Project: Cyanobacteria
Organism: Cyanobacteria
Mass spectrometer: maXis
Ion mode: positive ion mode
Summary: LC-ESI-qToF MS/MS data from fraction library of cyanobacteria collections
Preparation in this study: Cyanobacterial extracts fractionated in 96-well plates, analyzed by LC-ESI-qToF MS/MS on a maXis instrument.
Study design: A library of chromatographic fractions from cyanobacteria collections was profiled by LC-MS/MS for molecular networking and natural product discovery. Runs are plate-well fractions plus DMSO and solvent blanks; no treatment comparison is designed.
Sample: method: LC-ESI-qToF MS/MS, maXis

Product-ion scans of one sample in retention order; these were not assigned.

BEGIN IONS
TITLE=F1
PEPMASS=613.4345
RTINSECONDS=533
224.922 7
283.262 7
355.231 7
379.217 8
380.215 7
383.197 10
405.879 8
419.358 7
497.382 8
543.377 7
605.834 8
610.261 7
610.481 7
610.537 7
611.323 9
611.414 38
611.496 8
613.426 100
END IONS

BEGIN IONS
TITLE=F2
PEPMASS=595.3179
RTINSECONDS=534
193.103 7
235.121 7
243.943 7
257.145 10
352.337 6
410.810 6
467.810 6
496.241 7
521.352 15
523.209 8
523.359 76
524.359 26
525.100 7
533.256 10
553.196 7
559.341 31
593.303 7
595.312 100
END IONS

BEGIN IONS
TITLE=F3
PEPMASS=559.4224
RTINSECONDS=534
115.960 6
151.080 8
158.961 8
210.149 5
226.947 9
283.174 5
294.936 5
333.210 6
407.187 7
420.324 7
424.904 6
479.331 5
518.657 5
541.397 5
551.400 5
557.268 5
557.378 10
559.416 100
END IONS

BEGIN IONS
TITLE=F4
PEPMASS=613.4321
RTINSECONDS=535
156.946 8
284.919 9
285.134 9
304.241 8
331.181 12
379.227 12
418.339 9
419.321 13
486.790 9
497.395 8
515.322 8
537.325 8
567.210 12
569.402 8
589.162 9
610.384 10
611.419 32
613.426 100
END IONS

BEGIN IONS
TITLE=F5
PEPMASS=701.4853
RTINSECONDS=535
158.963 18
226.951 7
294.936 7
344.025 6
362.930 8
374.119 5
374.462 7
379.187 6
410.826 5
430.921 11
434.897 5
498.916 8
549.859 5
566.885 5
569.953 7
634.927 5
699.467 6
701.479 100
END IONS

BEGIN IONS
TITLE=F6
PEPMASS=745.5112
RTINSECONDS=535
162.059 7
195.002 8
211.155 7
226.948 7
316.190 7
336.919 6
369.265 7
404.909 7
419.321 17
420.334 6
469.944 7
477.920 9
503.682 10
538.812 6
540.906 6
562.433 6
633.323 6
745.506 100
END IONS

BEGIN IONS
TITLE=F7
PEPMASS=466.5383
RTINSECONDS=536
192.978 4
201.102 4
224.883 4
249.193 4
310.307 6
323.208 5
327.393 6
328.922 4
362.120 4
362.934 6
394.215 4
416.732 4
424.320 4
433.288 4
463.362 9
463.401 8
464.386 13
466.531 100
END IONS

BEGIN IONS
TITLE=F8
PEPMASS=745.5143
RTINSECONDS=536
131.103 7
226.953 7
227.151 7
263.128 5
265.961 5
301.200 6
391.166 5
419.322 13
420.329 12
421.328 6
431.260 6
437.324 6
469.149 5
606.411 7
732.275 7
741.351 5
742.121 6
745.505 100
END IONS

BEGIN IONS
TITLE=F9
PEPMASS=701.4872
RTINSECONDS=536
95.051 6
216.923 6
226.954 12
238.930 8
323.075 8
349.238 6
362.922 6
418.339 6
419.324 10
430.917 13
498.895 7
570.371 7
603.724 8
611.692 8
651.208 7
699.394 7
699.470 10
701.482 100
END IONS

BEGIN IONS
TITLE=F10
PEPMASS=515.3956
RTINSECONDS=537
144.083 5
243.943 5
470.289 7
481.818 8
482.307 6
508.491 5
511.804 5
512.319 17
512.372 14
512.826 6
513.331 8
513.363 7
515.392 100
END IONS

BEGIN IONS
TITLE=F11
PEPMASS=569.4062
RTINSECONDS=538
158.961 13
215.115 9
226.952 19
282.273 7
296.877 7
362.929 12
363.960 11
379.206 13
402.286 8
432.315 7
456.752 7
495.713 7
518.326 8
548.096 9
551.488 8
554.292 10
567.396 11
569.401 100
END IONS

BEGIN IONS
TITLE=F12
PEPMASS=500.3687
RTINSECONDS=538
158.961 4
186.085 3
226.947 10
231.915 3
243.121 5
254.973 5
274.045 3
331.976 3
362.929 4
419.337 3
441.819 3
454.259 4
456.850 3
496.835 3
497.843 4
498.158 4
498.496 4
500.364 100
END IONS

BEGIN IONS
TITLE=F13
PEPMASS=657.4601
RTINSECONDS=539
147.119 3
184.892 4
215.101 3
215.144 3
226.946 3
271.098 3
309.281 3
349.191 4
419.329 3
420.336 3
438.278 3
577.835 3
599.872 3
611.328 3
637.417 4
654.443 4
655.450 6
657.455 100
END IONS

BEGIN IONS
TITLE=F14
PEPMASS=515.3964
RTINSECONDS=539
188.982 7
243.061 7
243.955 6
245.182 7
249.118 6
255.135 5
257.199 5
276.211 6
383.941 5
420.855 7
449.230 5
481.338 11
511.813 6
512.321 6
512.817 6
513.829 7
515.391 100
END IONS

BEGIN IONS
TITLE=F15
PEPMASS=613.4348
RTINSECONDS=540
226.952 3
297.684 5
331.175 5
544.356 4
570.352 5
607.397 4
609.216 3
610.391 4
610.438 3
611.413 12
613.429 100
END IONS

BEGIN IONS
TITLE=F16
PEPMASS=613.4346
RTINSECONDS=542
133.984 3
135.117 2
158.967 2
169.057 3
205.193 2
215.129 2
305.156 2
314.278 2
331.165 5
341.181 2
503.856 2
577.442 2
595.449 2
608.541 2
610.957 2
611.308 2
611.416 7
613.427 100
END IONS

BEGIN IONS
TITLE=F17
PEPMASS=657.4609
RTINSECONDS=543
139.109 1
379.216 1
381.838 1
387.212 1
387.283 1
422.260 1
461.448 1
490.304 1
514.436 1
529.904 1
564.308 1
620.406 1
625.513 1
653.419 1
654.504 1
654.712 1
655.439 3
657.454 100
END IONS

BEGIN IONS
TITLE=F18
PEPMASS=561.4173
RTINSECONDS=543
225.899 4
288.920 4
292.258 7
292.271 6
313.270 4
333.203 7
333.283 3
334.204 4
411.116 4
466.533 4
493.124 4
509.734 4
528.370 4
540.832 4
559.132 16
559.394 11
559.459 4
561.412 100
END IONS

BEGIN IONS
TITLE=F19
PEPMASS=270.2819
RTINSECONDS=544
158.964 2
170.998 2
185.217 2
230.251 2
268.085 3
270.280 100
END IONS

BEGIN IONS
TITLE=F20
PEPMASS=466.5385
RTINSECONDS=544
133.975 2
135.053 5
239.151 3
240.193 3
243.284 2
251.221 3
267.886 3
282.876 3
303.241 3
352.179 3
377.189 3
421.275 2
437.333 3
449.385 3
451.857 3
463.301 3
464.348 3
466.534 100
END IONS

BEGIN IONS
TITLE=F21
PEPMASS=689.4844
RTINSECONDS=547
163.112 6
226.949 11
249.180 5
264.130 8
293.205 5
309.197 6
324.992 6
365.332 5
398.355 5
413.258 8
419.324 6
420.879 5
433.292 5
451.100 5
464.231 6
532.822 6
686.505 6
689.477 100
END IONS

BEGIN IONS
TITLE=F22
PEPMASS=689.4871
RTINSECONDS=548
158.962 3
226.953 3
249.099 3
265.218 3
280.051 3
297.275 2
323.100 3
360.891 2
373.799 3
406.300 3
419.327 3
430.909 3
475.343 3
603.303 2
622.818 2
687.241 3
687.357 4
689.478 100
END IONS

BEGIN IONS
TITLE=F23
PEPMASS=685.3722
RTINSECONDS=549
163.000 21
163.030 19
297.278 73
315.179 18
347.170 27
362.920 22
407.247 25
420.324 19
526.368 19
533.865 20
546.140 20
558.319 19
611.412 100
612.412 56
649.398 19
650.832 21
683.364 76
685.364 78
END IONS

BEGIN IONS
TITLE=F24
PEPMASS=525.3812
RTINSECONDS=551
268.298 1
316.138 1
522.596 20
523.364 1
523.599 13
525.376 100
END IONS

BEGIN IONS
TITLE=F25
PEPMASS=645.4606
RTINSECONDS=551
140.958 2
158.967 2
226.946 2
253.088 2
298.283 2
302.175 2
320.863 2
375.195 3
416.825 2
570.038 2
611.404 2
612.405 2
642.363 1
643.339 3
643.437 3
643.571 2
645.453 100
END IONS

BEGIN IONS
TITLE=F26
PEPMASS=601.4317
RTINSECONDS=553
103.056 4
136.049 4
156.074 4
167.145 4
307.272 4
329.179 4
331.174 4
353.226 4
369.184 4
377.050 4
382.823 4
398.904 4
434.847 4
509.076 4
524.386 5
566.898 4
581.433 4
601.429 100
END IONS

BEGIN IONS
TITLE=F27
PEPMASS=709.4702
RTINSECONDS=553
132.961 5
185.041 5
216.938 5
217.046 6
226.952 9
239.250 5
413.922 5
434.266 5
441.681 5
497.297 6
505.367 5
508.257 6
672.829 6
705.419 7
705.487 6
706.485 9
707.201 5
709.467 100
END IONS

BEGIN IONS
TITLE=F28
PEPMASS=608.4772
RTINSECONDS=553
133.087 14
142.936 13
226.951 18
264.153 17
307.279 15
309.277 100
310.275 19
326.900 17
327.185 14
353.110 13
460.256 15
482.530 13
533.295 21
567.082 16
575.364 13
591.446 29
595.736 16
606.873 13
END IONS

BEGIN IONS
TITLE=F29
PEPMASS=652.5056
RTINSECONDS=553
194.153 37
226.953 49
245.228 40
309.275 100
311.287 43
351.862 38
371.237 39
399.254 56
446.912 45
447.900 49
473.224 39
548.077 37
551.263 49
565.230 37
583.412 38
621.388 51
635.463 50
650.503 41
END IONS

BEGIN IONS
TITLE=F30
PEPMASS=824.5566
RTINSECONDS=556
90.982 7
288.923 7
298.911 7
365.267 6
440.886 9
441.300 6
519.288 8
533.299 9
551.306 6
551.525 7
556.857 8
593.323 7
647.353 7
681.415 10
755.475 6
783.457 11
822.550 8
824.544 100
END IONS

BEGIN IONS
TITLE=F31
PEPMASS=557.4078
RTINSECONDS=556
149.022 6
211.204 7
218.921 5
223.113 5
237.115 6
243.132 6
250.899 6
315.182 9
361.303 5
441.304 6
441.484 6
481.333 6
528.882 5
554.385 6
555.280 5
555.407 7
555.815 5
557.401 100
END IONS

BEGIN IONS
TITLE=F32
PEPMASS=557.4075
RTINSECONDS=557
177.116 1
197.020 1
198.195 1
221.043 1
223.009 1
261.122 1
288.916 1
294.109 1
294.178 1
310.216 1
333.208 1
493.160 1
525.331 1
554.285 2
554.892 1
555.283 2
555.411 22
557.403 100
END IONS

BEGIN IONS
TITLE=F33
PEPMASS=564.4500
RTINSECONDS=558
139.112 18
158.965 45
175.072 19
220.934 20
226.958 33
288.927 21
309.273 35
310.287 26
315.999 19
362.923 40
460.290 21
498.899 31
550.433 19
551.437 19
561.403 100
562.350 29
562.404 41
564.444 27
END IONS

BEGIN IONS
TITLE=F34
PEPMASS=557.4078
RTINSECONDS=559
424.892 1
555.413 65
557.403 100
END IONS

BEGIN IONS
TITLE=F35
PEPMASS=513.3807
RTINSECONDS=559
59.032 3
157.063 3
200.953 4
226.950 3
241.181 3
271.108 3
292.899 4
303.023 4
310.311 4
320.872 3
379.919 4
467.246 3
481.892 4
493.430 4
493.836 3
510.583 4
511.511 3
513.376 100
END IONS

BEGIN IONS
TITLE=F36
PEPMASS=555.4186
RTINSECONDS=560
158.962 1
178.095 1
179.079 1
275.202 1
295.220 1
317.182 1
400.328 1
422.976 1
441.267 1
523.372 1
525.400 1
528.462 1
538.415 1
552.372 1
553.041 1
553.285 1
553.397 1
555.414 100
END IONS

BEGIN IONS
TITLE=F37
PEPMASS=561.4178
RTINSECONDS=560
109.103 7
199.129 6
235.130 7
251.132 8
264.146 7
276.135 6
309.276 18
333.213 10
382.367 7
423.343 11
479.257 7
493.403 7
529.318 7
547.457 7
554.615 7
558.407 34
559.400 11
561.410 100
END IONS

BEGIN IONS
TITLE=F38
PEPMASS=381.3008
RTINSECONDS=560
109.101 6
127.087 8
171.118 7
191.034 6
334.818 6
379.318 6
379.365 6
381.296 100
END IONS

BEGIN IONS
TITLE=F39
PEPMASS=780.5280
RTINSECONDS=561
177.114 7
206.084 7
226.954 22
252.873 6
293.137 7
295.189 6
361.156 6
372.146 6
397.335 7
419.326 7
420.324 8
423.352 13
475.148 7
499.180 6
577.906 6
760.347 7
777.522 12
780.524 100
END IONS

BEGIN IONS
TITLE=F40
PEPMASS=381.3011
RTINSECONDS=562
109.102 29
110.107 2
137.135 3
143.858 2
147.940 2
149.127 2
184.891 3
185.892 3
239.239 6
245.069 2
270.875 3
312.193 3
313.208 2
334.192 2
365.225 3
378.307 3
379.257 2
381.298 100
END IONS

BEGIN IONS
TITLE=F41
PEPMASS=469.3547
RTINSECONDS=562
95.084 4
172.114 4
239.234 3
243.287 4
315.228 4
411.887 3
453.364 4
459.675 3
465.458 4
466.356 4
466.534 62
467.261 4
467.328 3
467.539 35
469.349 100
END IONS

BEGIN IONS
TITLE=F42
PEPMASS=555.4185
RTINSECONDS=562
148.001 3
198.910 2
255.125 2
272.315 2
294.212 2
302.864 2
352.897 3
355.887 2
423.342 6
423.378 4
429.130 2
508.284 2
525.404 5
526.419 3
552.532 3
553.252 4
553.285 7
555.414 100
END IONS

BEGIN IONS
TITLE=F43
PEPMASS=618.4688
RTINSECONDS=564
175.072 13
189.015 11
263.122 20
301.183 14
305.141 13
312.894 11
333.250 11
379.211 12
431.993 13
538.798 11
553.355 12
556.830 14
611.993 13
615.252 12
615.435 83
616.343 20
616.441 41
618.461 100
END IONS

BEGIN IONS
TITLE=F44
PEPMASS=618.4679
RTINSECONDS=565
135.117 8
149.066 8
165.167 8
263.121 8
267.127 8
273.176 8
347.890 9
348.060 9
524.256 8
531.981 9
605.902 8
613.490 8
614.432 9
615.439 97
615.526 12
616.313 8
616.443 62
618.463 100
END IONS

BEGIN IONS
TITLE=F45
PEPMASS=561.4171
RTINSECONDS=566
151.075 7
199.092 10
217.128 8
220.934 9
222.938 8
259.227 11
288.937 8
309.281 7
333.206 14
379.299 8
558.319 9
558.407 26
558.940 7
559.039 10
559.396 100
559.495 8
559.543 7
561.410 92
END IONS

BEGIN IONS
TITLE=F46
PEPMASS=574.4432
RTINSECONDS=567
133.059 7
261.114 6
302.078 6
311.863 7
331.192 18
332.194 6
410.943 7
430.913 6
481.787 6
482.749 6
543.738 7
548.450 7
562.069 7
571.413 63
572.411 25
572.522 6
572.827 6
574.438 100
END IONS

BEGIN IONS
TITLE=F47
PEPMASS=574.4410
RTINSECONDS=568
107.969 3
191.109 4
205.108 3
226.951 5
246.136 5
331.187 7
349.205 4
352.901 3
374.303 6
396.190 4
421.300 3
530.353 4
557.323 4
565.453 4
570.403 11
571.414 69
572.421 27
574.437 100
END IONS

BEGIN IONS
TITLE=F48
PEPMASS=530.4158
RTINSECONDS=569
226.956 7
243.968 8
267.137 8
268.962 9
381.296 6
390.454 8
419.321 9
421.794 8
500.288 11
510.406 8
514.346 7
527.385 66
528.390 35
528.551 8
530.409 100
END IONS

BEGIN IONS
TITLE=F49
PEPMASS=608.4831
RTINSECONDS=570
118.046 15
184.884 15
186.930 15
191.185 15
202.995 15
246.930 16
249.146 15
309.278 100
310.272 17
311.285 16
312.295 16
328.183 19
367.149 15
460.170 25
582.831 15
591.456 27
606.433 26
608.484 16
END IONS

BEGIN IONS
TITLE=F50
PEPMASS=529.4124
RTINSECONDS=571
129.065 1
226.949 1
249.126 1
252.835 1
406.324 1
417.936 1
420.900 1
430.914 1
472.428 1
495.785 1
509.513 1
525.369 2
526.380 16
526.530 1
526.822 1
527.386 14
527.510 1
529.408 100
END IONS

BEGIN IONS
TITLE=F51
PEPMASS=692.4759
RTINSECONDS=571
173.131 5
200.172 4
218.921 4
234.188 4
288.914 4
312.158 5
333.159 5
383.228 5
420.887 5
452.551 4
486.763 5
488.860 4
556.858 4
688.489 5
689.497 7
690.488 10
690.813 4
692.468 100
END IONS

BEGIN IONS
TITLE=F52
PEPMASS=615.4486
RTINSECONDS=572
219.177 3
263.132 3
273.189 3
277.128 3
331.170 3
333.210 3
335.204 3
401.659 3
434.461 3
461.366 4
490.802 3
548.468 3
561.253 3
563.178 3
612.403 3
613.426 95
613.607 3
615.444 100
END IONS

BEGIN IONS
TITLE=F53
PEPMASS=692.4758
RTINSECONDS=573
206.198 5
254.826 5
275.190 6
297.828 6
301.210 6
320.291 5
323.197 6
390.265 5
390.324 5
456.293 5
478.220 6
555.370 6
649.827 6
688.539 5
689.361 6
689.483 6
690.486 10
692.471 100
END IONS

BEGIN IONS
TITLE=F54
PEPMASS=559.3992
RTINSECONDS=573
155.064 13
158.964 19
220.935 11
263.132 11
277.184 14
309.281 23
315.225 13
333.232 12
336.842 13
355.373 12
388.325 14
427.404 11
482.364 15
493.274 12
518.698 13
520.258 13
557.402 61
559.392 100
END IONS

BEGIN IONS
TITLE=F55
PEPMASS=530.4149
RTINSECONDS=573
216.132 14
226.954 18
251.060 13
280.818 15
362.920 14
381.947 14
463.146 14
476.763 19
477.024 17
525.373 19
527.382 100
528.395 59
530.411 97
END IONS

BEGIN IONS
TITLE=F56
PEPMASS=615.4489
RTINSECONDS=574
119.911 4
155.069 4
158.969 4
226.952 4
243.157 4
243.938 5
246.148 4
246.864 4
331.171 4
349.171 5
434.241 5
576.213 4
591.356 4
612.317 4
612.418 4
612.903 5
613.426 45
615.443 100
END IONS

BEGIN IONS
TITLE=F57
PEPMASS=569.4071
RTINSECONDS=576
123.114 6
158.957 6
175.106 6
226.954 11
268.303 5
278.289 5
294.934 6
301.182 5
312.302 6
341.192 5
362.926 8
437.178 6
463.365 8
526.917 5
552.830 8
553.363 5
567.393 5
569.403 100
END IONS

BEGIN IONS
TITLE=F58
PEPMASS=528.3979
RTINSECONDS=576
128.909 7
203.108 5
203.185 4
256.261 5
272.246 5
284.298 7
362.931 4
375.860 5
446.710 4
462.778 4
506.257 5
508.513 9
512.465 5
512.524 6
525.376 100
525.597 10
526.379 78
528.393 44
END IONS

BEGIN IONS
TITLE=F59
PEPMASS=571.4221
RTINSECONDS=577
58.029 3
179.042 3
213.021 3
226.947 4
282.879 5
301.172 4
306.881 3
310.311 4
331.164 3
346.788 4
347.147 3
477.276 3
499.318 3
568.329 3
569.294 4
569.400 56
569.523 2
571.414 100
END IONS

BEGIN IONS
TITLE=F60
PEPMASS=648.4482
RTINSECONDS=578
123.118 9
158.963 10
201.111 8
242.846 8
268.293 8
309.279 14
318.242 8
434.349 10
449.199 9
450.825 9
485.310 11
582.950 9
585.442 9
616.421 9
645.460 10
646.445 13
646.913 12
648.441 100
END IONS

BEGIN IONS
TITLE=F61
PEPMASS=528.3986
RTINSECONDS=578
226.953 7
257.151 8
266.279 8
270.898 7
283.251 8
362.420 8
397.486 7
464.406 7
491.309 7
497.798 7
508.479 7
509.499 12
523.368 9
524.233 8
525.282 7
525.376 100
526.374 71
528.393 70
END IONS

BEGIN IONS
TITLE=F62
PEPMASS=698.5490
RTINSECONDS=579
158.966 19
226.949 29
226.986 20
288.924 20
311.296 100
312.260 19
317.179 19
319.149 26
373.226 20
379.229 20
430.915 20
498.894 20
501.268 20
591.154 20
627.087 27
679.542 19
695.513 27
696.404 25
END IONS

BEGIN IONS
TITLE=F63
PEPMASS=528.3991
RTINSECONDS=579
102.060 17
158.959 13
226.956 14
243.126 17
280.308 14
289.205 13
390.856 13
508.498 14
511.570 13
518.349 13
524.615 13
525.269 17
525.375 84
525.529 17
525.608 22
525.687 14
526.376 72
528.398 100
END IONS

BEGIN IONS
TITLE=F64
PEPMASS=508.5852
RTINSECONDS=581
135.055 9
229.138 8
250.051 7
270.320 8
311.293 7
312.307 8
347.793 9
401.260 9
435.324 7
444.155 8
473.431 8
505.321 7
506.432 8
508.579 100
END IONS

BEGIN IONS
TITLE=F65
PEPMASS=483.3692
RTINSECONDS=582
201.178 9
226.954 9
301.293 6
401.930 6
403.348 6
412.925 7
461.207 7
466.252 6
480.550 25
481.249 6
481.297 6
481.352 42
481.501 4
481.552 28
483.365 100
END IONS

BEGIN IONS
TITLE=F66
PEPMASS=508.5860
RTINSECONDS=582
138.123 59
235.130 61
256.296 61
257.266 64
260.873 59
270.315 64
296.332 59
311.293 100
346.780 61
401.248 55
403.972 71
437.748 65
438.181 61
475.785 58
476.324 73
505.348 53
END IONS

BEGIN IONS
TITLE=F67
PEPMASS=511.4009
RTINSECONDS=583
226.949 4
238.905 5
270.325 5
306.890 7
307.907 4
318.797 4
374.889 4
441.764 4
463.146 4
469.167 5
471.796 6
486.859 5
506.589 7
508.584 33
509.495 4
509.532 5
509.584 23
511.396 100
END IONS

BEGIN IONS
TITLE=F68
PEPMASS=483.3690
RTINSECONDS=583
158.967 7
226.252 10
243.281 10
254.280 7
262.125 9
307.795 7
380.326 10
381.294 8
467.315 9
480.549 63
481.350 38
481.551 34
483.365 100
END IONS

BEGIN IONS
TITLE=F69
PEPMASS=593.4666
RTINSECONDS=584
197.114 8
200.885 8
229.919 7
252.879 7
281.082 8
311.294 100
312.298 27
313.298 14
337.116 7
355.320 7
494.576 11
495.553 9
550.750 7
561.809 8
575.530 7
590.437 8
590.563 7
591.414 11
END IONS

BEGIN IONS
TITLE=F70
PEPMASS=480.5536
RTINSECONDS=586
200.107 10
228.270 8
258.317 8
283.321 5
284.253 7
326.332 6
365.263 7
383.832 7
402.474 6
438.194 6
464.500 5
478.263 8
480.548 100
END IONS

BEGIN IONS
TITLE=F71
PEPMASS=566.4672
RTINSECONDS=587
132.992 15
158.960 40
226.949 30
234.895 12
245.237 13
282.287 14
311.296 100
312.294 43
313.323 14
362.925 16
405.738 17
411.269 13
430.914 27
480.508 23
520.303 12
550.443 15
563.428 14
564.579 15
END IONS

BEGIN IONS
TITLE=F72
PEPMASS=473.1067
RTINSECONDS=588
116.053 17
128.142 6
129.149 8
172.116 45
173.114 13
200.951 7
218.073 7
219.133 6
220.070 7
306.919 7
397.155 6
437.449 6
447.867 6
469.516 6
471.105 100
471.185 7
471.323 15
473.100 69
END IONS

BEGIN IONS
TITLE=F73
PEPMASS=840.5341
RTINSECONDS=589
215.156 7
226.953 18
362.926 8
430.923 11
497.306 6
498.903 12
522.608 6
530.280 7
566.882 18
567.879 7
625.382 7
626.398 8
634.841 6
651.410 8
652.408 13
702.871 7
703.494 6
840.523 100
END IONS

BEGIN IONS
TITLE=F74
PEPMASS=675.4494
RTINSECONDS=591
130.073 8
158.964 6
215.141 8
226.957 13
268.959 6
355.191 8
402.154 7
406.765 6
480.325 8
491.662 7
521.248 6
540.901 7
565.140 6
577.878 6
642.919 7
672.488 11
673.458 18
675.443 100
END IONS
